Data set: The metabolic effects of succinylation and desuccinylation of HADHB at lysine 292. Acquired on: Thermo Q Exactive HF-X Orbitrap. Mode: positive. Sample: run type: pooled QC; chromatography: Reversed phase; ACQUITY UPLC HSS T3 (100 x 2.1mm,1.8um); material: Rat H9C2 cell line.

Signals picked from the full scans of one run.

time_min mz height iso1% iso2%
1.42 126.0219 2.6e6 - -
1.42 656.2837 1.9e6 - -
1.42 97.0290 1.7e6 - -
1.42 593.1569 1.3e6 - -
1.42 237.6373 1.2e6 - -
1.42 97.0402 1.1e6 - -
1.42 201.6390 1.0e6 - -
1.42 171.0765 9.6e5 - -
1.42 370.3550 8.4e5 - -
1.42 317.1142 8.0e5 - -
1.43 168.1233 2.8e6 - -
1.43 253.9508 2.7e6 - -
1.43 231.0832 1.6e6 - -
1.43 139.0755 1.3e6 - -
1.43 285.0829 1.1e6 - -
1.43 537.1655 1.1e6 - -
1.43 191.1045 1.0e6 - -
1.43 109.0764 9.0e5 - -
1.43 141.0660 7.3e5 - -
1.43 614.1617 7.1e5 - -
1.44 151.0969 5.4e6 - -
1.44 299.0615 1.1e6 - -
1.44 137.6100 7.6e5 - -
1.44 215.1263 7.5e5 - -
1.46 286.7911 3.5e6 - -
1.46 186.1180 2.9e6 - -
1.46 213.1099 1.1e6 - -
1.46 155.0810 7.9e5 - -
1.47 144.9823 9.8e5 - -
1.48 346.0904 2.2e6 - -
1.48 164.0296 1.1e6 - -
1.48 163.1409 9.1e5 - -
1.49 389.1314 2.6e6 - -
1.49 236.9568 1.4e6 - -
1.49 287.1260 1.3e6 - -
1.49 266.9613 1.3e6 - -
1.49 189.0525 8.4e5 - -
1.49 132.0960 7.8e5 - -
1.51 290.0866 9.1e6 16 -
1.51 183.0808 6.9e6 - -
1.51 378.1328 4.6e6 - -
1.51 137.0590 4.4e6 - -
1.51 161.0189 3.8e6 - -
1.51 519.1376 2.1e6 - -
1.51 247.1288 1.7e6 - -
1.51 111.0921 1.0e6 - -
1.51 404.0267 9.8e5 - -
1.51 94.1036 9.5e5 - -
1.51 210.0089 8.8e5 - -
1.51 115.0504 8.3e5 - -
1.52 119.0358 2.5e6 - -
1.52 163.1241 8.2e5 - -
1.53 136.0569 2.4e6 - -
1.53 249.1263 1.3e6 - -
1.53 113.0964 1.1e6 - -
1.53 116.1074 7.5e5 - -
1.54 233.1501 3.1e6 - -
1.54 150.0552 2.0e6 - -
1.54 99.5317 1.5e6 - -
1.54 139.4973 1.2e6 - -
1.54 187.0456 1.2e6 - -
1.54 136.1122 9.6e5 - -
1.56 113.9638 4.2e6 - -
1.56 219.1339 2.9e6 - -
1.56 99.5125 2.0e6 - -
1.56 109.0226 1.4e6 - -
1.57 218.9846 1.7e6 - -
1.57 98.0606 1.6e6 - -
1.57 85.5907 1.4e6 - -
1.57 115.0950 9.5e5 - -
1.57 308.2796 7.9e5 - -
1.57 183.9750 7.1e5 - -
1.58 116.0530 3.6e6 - -
1.58 246.1453 1.1e6 - -
1.58 103.0508 8.7e5 - -
1.58 95.0608 7.7e5 - -
1.59 196.0039 1.8e6 - -
1.59 228.1289 1.2e6 - -
1.59 155.0701 1.0e6 - -
1.59 123.0448 9.6e5 - -
1.59 258.1633 8.7e5 - -
1.59 115.0504 8.6e5 - -
1.59 429.0872 8.6e5 - -
1.59 251.0467 8.6e5 - -
1.59 113.1157 8.2e5 - -
1.59 332.9337 7.6e5 - -
1.61 224.1280 3.2e6 - -
1.61 208.0051 2.7e6 - -
1.61 125.0209 1.0e6 - -
1.61 173.1173 8.1e5 - -
1.62 121.0284 1.5e6 - -
1.62 204.9949 1.3e6 - -
1.62 112.0761 1.0e6 - -
1.62 193.1587 9.1e5 - -
1.62 169.9773 7.5e5 - -
1.63 85.0765 2.8e6 - -
1.63 101.0715 2.4e6 - -
1.63 100.1125 1.5e6 - -
1.63 213.1099 1.2e6 - -
1.63 89.0795 1.1e6 - -
1.63 187.0646 1.1e6 - -
1.63 157.1338 8.2e5 - -
1.63 549.9731 7.3e5 - -
1.64 331.0020 2.5e6 - -
1.64 234.0795 1.2e6 - -
1.64 131.9743 9.7e5 - -
1.64 96.9223 9.4e5 - -
1.64 612.1813 7.8e5 - -
1.64 144.9823 7.4e5 - -
1.66 210.1287 1.5e6 - -
1.66 140.0692 1.4e6 - -
1.66 419.3158 1.2e6 - -
1.66 207.6394 8.9e5 - -
1.66 338.3409 8.8e5 - -
1.66 472.0020 7.4e5 - -
1.67 186.0346 9.2e6 - -
1.67 591.9816 3.5e6 - -
1.67 260.1610 2.2e6 - -
1.67 204.2268 1.5e6 - -
1.67 190.0502 1.2e6 - -
1.67 169.0602 9.3e5 - -
1.68 252.1095 5.7e6 - -
1.68 113.0602 2.4e6 - -
1.68 82.5376 1.5e6 - -
1.69 121.0780 2.7e6 - -
1.69 190.0862 2.3e6 - -
1.69 164.0424 2.2e6 - -
1.69 200.9963 1.7e6 - -
1.69 83.0861 1.2e6 - -
1.69 153.9788 8.9e5 - -
1.71 121.0648 4.4e6 - -
1.71 99.0446 2.6e6 - -
1.71 85.5909 1.9e6 - -
1.71 138.0550 1.5e6 - -
1.71 150.0580 1.5e6 - -
1.71 111.5223 1.3e6 - -
1.71 102.0593 1.2e6 - -
1.71 97.0402 1.2e6 - -
1.71 113.0712 1.2e6 - -
1.71 529.9812 1.1e6 - -
1.71 112.8959 9.1e5 - -
1.72 131.1178 8.0e6 - -
1.72 195.0057 2.8e6 - -
1.72 77.0389 2.0e6 - -
1.72 211.0540 1.8e6 - -
1.72 121.1013 1.5e6 - -
1.72 158.0813 1.2e6 - -
1.73 144.0804 7.8e6 - -
1.73 620.9340 5.1e6 - -
1.73 164.0742 4.9e6 - -
1.73 119.0734 3.9e6 - -
1.73 144.0656 3.3e6 - -
1.73 204.0870 3.0e6 - -
1.73 198.0037 2.8e6 - -
1.73 187.1442 2.1e6 - -
1.73 207.1129 2.0e6 - -
1.73 444.0320 1.8e6 - -
1.73 181.9927 1.6e6 - -
1.73 105.1107 1.5e6 - -
1.73 158.0128 1.3e6 - -
1.73 145.1224 1.3e6 - -
1.74 93.0703 5.8e6 - -
1.74 192.7887 2.5e6 - -
1.74 89.0602 2.3e6 - -
1.74 262.8073 2.0e6 - -
1.74 88.1126 1.8e6 - -
1.74 153.0912 1.4e6 - -
1.74 328.2111 1.4e6 - -
1.75 138.0913 7.1e6 - -
1.75 121.0786 3.8e6 - -
1.75 250.1289 3.2e6 - -
1.75 134.0270 2.9e6 - -
1.75 209.0918 2.5e6 - -
1.75 129.0662 2.2e6 - -
1.75 272.1101 2.0e6 - -
1.75 177.1637 2.0e6 - -
1.75 226.0240 1.7e6 - -
1.75 148.0755 1.7e6 - -
1.75 119.0858 1.6e6 - -
1.75 89.1079 1.5e6 - -
1.75 145.1335 1.4e6 - -
1.75 256.2636 1.2e6 - -
1.77 185.0493 5.0e6 - -
1.77 102.0471 4.3e6 - -
1.77 105.0702 3.9e6 - -
1.77 214.9875 3.3e6 - -
1.77 331.1644 3.2e6 - -
1.77 79.0548 2.2e6 - -
1.77 88.0222 1.9e6 - -
1.77 204.9950 1.6e6 - -
1.77 148.1160 1.4e6 - -
1.77 152.0705 1.3e6 - -
1.77 520.1400 1.2e6 - -
1.78 167.0832 7.3e6 - -
1.78 76.0400 4.2e6 - -
1.78 129.0542 2.4e6 - -
1.78 165.0512 1.9e6 - -
1.78 127.0869 1.9e6 - -
1.78 330.0090 1.8e6 - -
1.78 280.0270 1.7e6 - -
1.78 171.1378 1.5e6 - -
1.78 96.0422 1.4e6 - -
1.78 98.9887 1.3e6 - -
1.79 150.0579 1.5e6 - -
1.79 133.0969 1.1e6 - -
1.80 223.0640 3.1e6 - -
1.80 633.7854 2.5e6 66 -
1.80 157.1222 1.7e6 - -
1.80 115.0391 1.6e6 - -
1.80 133.1056 1.6e6 - -
1.82 90.5265 7.7e6 - -
1.82 127.0501 4.0e6 - -
1.82 237.0868 1.6e6 - -
1.82 242.1176 1.4e6 - -
1.82 125.0712 1.3e6 - -
1.82 529.9812 1.1e6 - -
1.82 251.0001 1.1e6 - -
1.82 237.1467 9.6e5 - -
1.83 102.6172 4.3e6 - -
1.83 215.0483 3.9e6 - -
1.83 201.4617 3.7e6 35 -
1.83 438.9009 2.7e6 - -
1.83 127.1117 2.6e6 - -
1.83 82.0656 1.1e6 - -
1.83 125.0599 1.1e6 - -
1.83 169.0857 9.8e5 - -
1.84 328.1378 3.4e6 - -
1.84 310.1289 1.7e6 - -
1.84 280.1297 1.5e6 - -
1.84 116.1075 9.4e5 - -
1.85 109.0453 2.0e6 - -
1.85 222.1121 1.1e6 - -
1.85 167.0559 9.0e5 - -
1.87 529.9878 1.2e6 - -
1.87 121.1013 1.2e6 - -
1.87 169.0608 1.0e6 - -
1.87 279.1324 9.7e5 - -
1.87 447.3469 8.0e5 - -
1.87 251.0471 7.8e5 - -
1.87 195.1380 7.4e5 - -
1.87 87.0810 7.3e5 - -
1.88 343.8650 5.3e6 52 -
1.88 256.7889 1.8e6 - -
1.88 177.1021 1.6e6 - -
1.88 112.0508 1.4e6 - -
1.88 387.6957 1.0e6 - -
1.88 225.1173 9.6e5 - -
1.88 161.0813 9.0e5 - -
1.88 112.8960 8.0e5 - -
1.88 102.1114 7.7e5 - -
1.89 104.9928 7.8e6 - -
1.89 271.6672 4.1e6 30 -
1.89 212.1184 3.4e6 52 -
1.89 218.9843 1.3e6 - -
1.89 221.0923 1.3e6 - -
1.89 116.0530 1.1e6 - -
1.89 158.9861 8.8e5 - -
1.89 175.0962 7.2e5 - -
1.90 180.1174 1.8e6 - -
1.90 99.0558 7.9e5 - -
1.92 224.6314 1.6e6 - -
1.92 98.0606 1.5e6 - -
1.92 350.9867 1.1e6 - -
1.92 612.1813 9.4e5 - -
1.92 428.7232 8.4e5 - -
1.93 304.1829 4.3e6 32 -
1.93 508.0045 3.8e6 - -
1.93 186.9953 2.1e6 - -
1.93 329.1995 1.0e6 - -
1.93 277.1497 9.7e5 - -
1.93 174.1127 7.9e5 - -
1.93 299.0619 7.5e5 - -
1.94 253.1436 1.8e6 - -
1.94 262.1730 1.2e6 - -
1.94 401.2108 1.0e6 - -
1.94 384.2281 7.8e5 - -
1.94 684.1978 7.3e5 - -
1.95 257.1604 2.7e6 - -
1.95 175.0863 1.5e6 - -
1.95 497.1137 1.2e6 - -
1.95 268.9978 1.1e6 - -
1.95 206.0403 1.0e6 - -
1.95 225.1321 7.5e5 - -
1.95 342.8759 7.1e5 - -
1.95 383.9776 7.1e5 - -
1.97 396.0905 6.4e6 19 -
1.97 257.4093 2.7e6 - -
1.97 257.6610 1.8e6 - -
1.97 478.7840 1.6e6 - -
1.97 344.5814 1.4e6 - -
1.97 243.1342 1.2e6 - -
1.97 113.0170 1.1e6 - -
1.98 234.0798 2.4e6 - -
1.98 261.1437 2.2e6 - -
1.98 223.1070 2.1e6 - -
1.98 195.1144 1.7e6 - -
1.98 94.1039 1.7e6 - -
1.98 597.2723 1.1e6 - -
1.98 98.9877 1.1e6 - -
1.98 198.0974 8.8e5 - -
1.98 95.0608 8.3e5 - -
1.98 103.0506 8.1e5 - -
1.98 97.0290 7.8e5 - -
1.98 139.4971 7.8e5 - -
1.98 155.0703 7.6e5 - -
1.98 263.0694 7.3e5 - -
1.98 197.0791 7.2e5 - -
1.98 379.3055 7.2e5 - -
1.99 201.1596 2.3e6 - -
1.99 534.6166 2.1e6 127 -
1.99 208.6474 2.1e6 - -
1.99 253.1180 1.4e6 - -
1.99 231.2068 1.3e6 - -
1.99 357.0974 1.1e6 - -
1.99 208.7892 1.0e6 - -
1.99 593.1569 9.2e5 - -
1.99 161.0963 7.4e5 - -
2.00 84.0449 7.9e6 - -
2.00 184.0970 5.5e6 14 -
2.00 688.1549 2.3e6 - -
2.00 140.0687 1.7e6 - -
2.00 405.8584 1.3e6 - -
2.00 362.0586 1.1e6 - -
2.00 195.1744 9.8e5 - -
2.00 315.0632 8.8e5 - -
2.02 196.0968 7.3e6 13 -
2.02 461.2110 4.9e6 - -
2.02 434.4730 3.8e6 - -
2.02 194.1176 3.3e6 - -
2.02 434.2215 3.2e6 66 -
2.02 264.0812 2.7e6 - -
2.02 354.0775 2.4e6 - -
2.02 258.0748 2.2e6 - -
2.02 167.0831 1.1e6 - -
2.02 578.6269 1.0e6 - -
2.02 183.1009 7.6e5 - -
2.03 178.5488 2.3e6 - -
2.03 233.0780 2.2e6 - -
2.03 412.4651 2.0e6 - -
2.03 123.1169 1.4e6 - -
2.03 179.0702 9.6e5 - -
2.04 212.1497 2.4e6 - -
2.04 460.1918 2.2e6 - -
2.04 428.7488 1.9e6 - -
2.04 143.0816 1.2e6 - -
2.04 201.1478 9.2e5 - -
2.05 150.0268 3.1e6 - -
2.05 85.0765 2.5e6 - -
2.05 170.5625 1.7e6 - -
2.05 158.0353 1.6e6 - -
2.05 230.6421 1.3e6 - -
2.05 100.0398 1.3e6 - -
2.05 462.2121 9.8e5 - -
2.05 180.1370 9.3e5 - -
2.05 247.0758 8.1e5 - -
2.05 233.0589 7.7e5 - -
2.05 115.0505 7.5e5 - -
2.05 252.9970 7.2e5 - -
2.07 232.1541 8.8e6 11 -
2.07 519.1374 2.0e6 - -
2.07 245.0959 1.3e6 - -
2.07 433.9007 1.3e6 - -
2.07 153.0109 8.3e5 - -
2.08 247.1287 3.2e6 - -
2.08 305.1827 2.2e6 - -
2.08 194.0377 2.0e6 - -
2.08 429.2405 1.3e6 - -
2.08 223.6337 1.3e6 - -
2.08 173.1284 9.2e5 - -
2.09 392.2091 2.8e6 48 -
2.09 170.0813 9.0e5 - -
2.09 96.9223 8.0e5 - -
2.10 206.1328 1.3e6 - -
2.12 282.1468 1.1e6 - -
2.12 351.2000 1.1e6 - -
2.13 309.6631 2.0e6 - -
2.13 407.2277 1.1e6 - -
2.13 350.9863 8.4e5 - -
2.13 255.1706 8.0e5 - -
2.14 516.2280 5.2e6 54 -
2.14 231.1698 3.8e6 - -
2.14 274.0916 3.4e6 - -
2.14 292.1025 2.2e6 - -
2.14 740.3549 2.1e6 - -
2.14 354.5356 1.4e6 - -
2.14 279.1965 1.3e6 - -
2.14 645.2697 7.6e5 - -
2.15 391.2320 3.8e6 38 -
2.15 260.4811 2.3e6 - -
2.15 578.3021 1.7e6 - -
2.15 267.1338 1.4e6 - -
2.15 316.8345 1.4e6 - -
2.15 233.1500 1.2e6 - -
2.15 186.1362 1.1e6 - -
2.15 342.1305 1.0e6 - -
2.15 213.1101 9.2e5 - -
2.18 392.1469 4.0e6 - -
2.18 203.1390 3.4e6 - -
2.18 716.3057 3.3e6 38 -
2.18 539.2910 3.2e6 - -
